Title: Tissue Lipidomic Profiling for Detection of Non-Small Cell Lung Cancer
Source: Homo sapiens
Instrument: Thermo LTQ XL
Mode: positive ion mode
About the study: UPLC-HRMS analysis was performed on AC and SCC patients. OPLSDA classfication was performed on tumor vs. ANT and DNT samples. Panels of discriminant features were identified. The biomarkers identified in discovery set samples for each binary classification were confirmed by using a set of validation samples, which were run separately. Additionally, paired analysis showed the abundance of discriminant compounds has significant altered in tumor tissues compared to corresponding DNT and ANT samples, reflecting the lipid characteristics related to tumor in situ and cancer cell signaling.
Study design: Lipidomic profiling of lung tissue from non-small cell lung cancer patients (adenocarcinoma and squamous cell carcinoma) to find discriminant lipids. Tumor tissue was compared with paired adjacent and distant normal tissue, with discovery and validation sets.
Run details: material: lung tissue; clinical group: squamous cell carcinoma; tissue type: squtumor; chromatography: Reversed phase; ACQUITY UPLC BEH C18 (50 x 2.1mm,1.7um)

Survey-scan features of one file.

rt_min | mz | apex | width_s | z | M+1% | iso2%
12.32 | 854.662 | 2.6e6 | 46 | - | - | -
12.32 | 709.516 | 1.9e6 | 44 | 1 | 58 | -
12.32 | 740.618 | 1.2e6 | 20 | 1 | 58 | -
12.32 | 146.165 | 1.1e6 | 57 | - | - | -
12.32 | 778.653 | 8.8e5 | 103 | - | - | -
12.32 | 656.567 | 6.2e5 | 14 | - | - | -
12.34 | 313.273 | 4.5e6 | 44 | - | - | -
12.34 | 633.485 | 4.4e6 | 35 | 1 | 45 | 12
12.34 | 577.519 | 3.1e6 | 38 | - | - | -
12.34 | 715.606 | 3.1e6 | 34 | 1 | 41 | -
12.34 | 645.600 | 2.3e6 | 30 | - | - | -
12.34 | 988.728 | 1.5e6 | 25 | - | - | -
12.34 | 676.587 | 1.1e6 | 48 | - | - | -
12.34 | 256.263 | 1.0e6 | 117 | - | - | -
12.34 | 757.555 | 9.2e5 | 66 | - | - | -
12.34 | 310.310 | 9.1e5 | 55 | - | - | -
12.34 | 837.683 | 6.7e5 | 16 | - | - | -
12.34 | 778.619 | 6.6e5 | 20 | - | - | -
12.34 | 888.567 | 6.5e5 | 8 | - | - | -
12.34 | 1186.017 | 6.4e5 | 6 | - | - | -
12.36 | 796.665 | 9.2e5 | 37 | - | - | -
12.36 | 214.180 | 7.7e5 | 68 | - | - | -
12.36 | 843.593 | 6.9e5 | 28 | - | - | -
12.36 | 387.289 | 6.3e5 | 19 | - | - | -
12.36 | 743.542 | 5.0e5 | 12 | - | - | -
12.38 | 618.581 | 2.3e6 | 25 | - | - | -
12.38 | 340.293 | 1.4e6 | 40 | - | - | -
12.38 | 284.295 | 7.8e5 | 92 | - | - | -
12.38 | 682.486 | 6.5e5 | 22 | - | - | -
12.40 | 680.479 | 3.8e6 | 67 | - | - | -
12.40 | 902.699 | 3.0e6 | 33 | 1 | 61 | -
12.40 | 879.694 | 2.1e6 | 20 | - | - | -
12.40 | 321.315 | 7.3e5 | 19 | - | - | -
12.40 | 800.555 | 5.4e5 | 11 | - | - | -
12.42 | 274.274 | 2.2e6 | 57 | - | - | -
12.42 | 636.592 | 1.5e6 | 24 | - | - | -
12.42 | 144.982 | 1.1e6 | 52 | - | - | -
12.42 | 989.731 | 7.4e5 | 37 | - | - | -
12.42 | 367.320 | 6.9e5 | 22 | - | - | -
12.42 | 851.631 | 5.9e5 | 6 | - | - | -
12.42 | 846.670 | 5.5e5 | 7 | - | - | -
12.44 | 339.289 | 5.8e6 | 38 | - | - | -
12.44 | 144.102 | 1.5e6 | 72 | - | - | -
12.44 | 578.522 | 1.4e6 | 30 | - | - | -
12.44 | 383.331 | 1.1e6 | 82 | - | - | -
12.44 | 398.233 | 8.9e5 | 25 | - | - | -
12.44 | 123.055 | 8.7e5 | 124 | - | - | -
12.44 | 128.071 | 8.5e5 | 135 | - | - | -
12.44 | 454.293 | 6.9e5 | 13 | - | - | -
12.44 | 158.118 | 6.8e5 | 52 | - | - | -
12.46 | 552.571 | 5.7e6 | 25 | 1 | 38 | -
12.46 | 649.632 | 1.0e6 | 32 | - | - | -
12.46 | 226.180 | 8.9e5 | 54 | - | - | -
12.46 | 312.362 | 7.5e5 | 28 | - | - | -
12.46 | 172.206 | 7.2e5 | 82 | - | - | -
12.46 | 739.628 | 7.0e5 | 41 | - | - | -
12.46 | 290.269 | 7.0e5 | 42 | - | - | -
12.46 | 836.546 | 5.9e5 | 20 | - | - | -
12.48 | 122.081 | 6.2e6 | 25 | - | - | -
12.48 | 898.665 | 1.1e6 | 31 | - | - | -
12.48 | 574.554 | 1.1e6 | 22 | - | - | -
12.48 | 283.282 | 7.1e5 | 20 | - | - | -
12.50 | 682.634 | 5.4e6 | 25 | 1 | 50 | -
12.50 | 684.203 | 8.6e5 | 22 | - | - | -
12.50 | 279.232 | 6.8e5 | 38 | - | - | -
12.50 | 598.577 | 5.6e5 | 18 | - | - | -
12.52 | 1116.777 | 1.7e6 | 24 | 1 | 61 | -
12.52 | 314.277 | 1.1e6 | 43 | - | - | -
12.52 | 887.564 | 1.1e6 | 42 | - | - | -
12.52 | 279.159 | 8.6e5 | 74 | - | - | -
12.52 | 502.293 | 7.9e5 | 33 | - | - | -
12.52 | 297.242 | 7.1e5 | 37 | - | - | -
12.52 | 104.107 | 6.7e5 | 11 | - | - | -
12.52 | 607.470 | 6.2e5 | 9 | - | - | -
12.52 | 343.295 | 6.1e5 | 13 | - | - | -
12.54 | 407.332 | 2.0e6 | 50 | - | - | -
12.54 | 1156.768 | 1.6e6 | 18 | 1 | 59 | -
12.54 | 810.679 | 1.1e6 | 47 | - | - | -
12.54 | 704.615 | 9.4e5 | 26 | - | - | -
12.54 | 158.154 | 6.3e5 | 19 | - | - | -
12.54 | 719.541 | 6.1e5 | 7 | - | - | -
12.54 | 236.149 | 6.0e5 | 25 | - | - | -
12.54 | 136.087 | 6.0e5 | 13 | - | - | -
12.54 | 508.340 | 5.8e5 | 11 | - | - | -
12.54 | 195.123 | 5.2e5 | 13 | - | - | -
12.56 | 102.092 | 4.9e6 | 59 | - | - | -
12.56 | 589.555 | 1.9e6 | 26 | - | - | -
12.56 | 942.694 | 1.6e6 | 32 | 1 | 57 | -
12.56 | 321.315 | 7.1e5 | 15 | - | - | -
12.56 | 428.337 | 5.6e5 | 12 | - | - | -
12.56 | 295.227 | 5.5e5 | 14 | - | - | -
12.58 | 603.534 | 3.2e6 | 41 | 1 | 43 | -
12.58 | 802.660 | 2.2e6 | 29 | - | - | -
12.58 | 102.128 | 1.8e6 | 91 | - | - | -
12.58 | 462.298 | 1.2e6 | 18 | - | - | -
12.58 | 770.649 | 1.1e6 | 14 | - | - | -
12.58 | 114.066 | 8.3e5 | 34 | - | - | -
12.58 | 727.544 | 7.1e5 | 46 | - | - | -
12.58 | 284.331 | 6.4e5 | 28 | - | - | -
12.58 | 792.593 | 6.3e5 | 13 | - | - | -
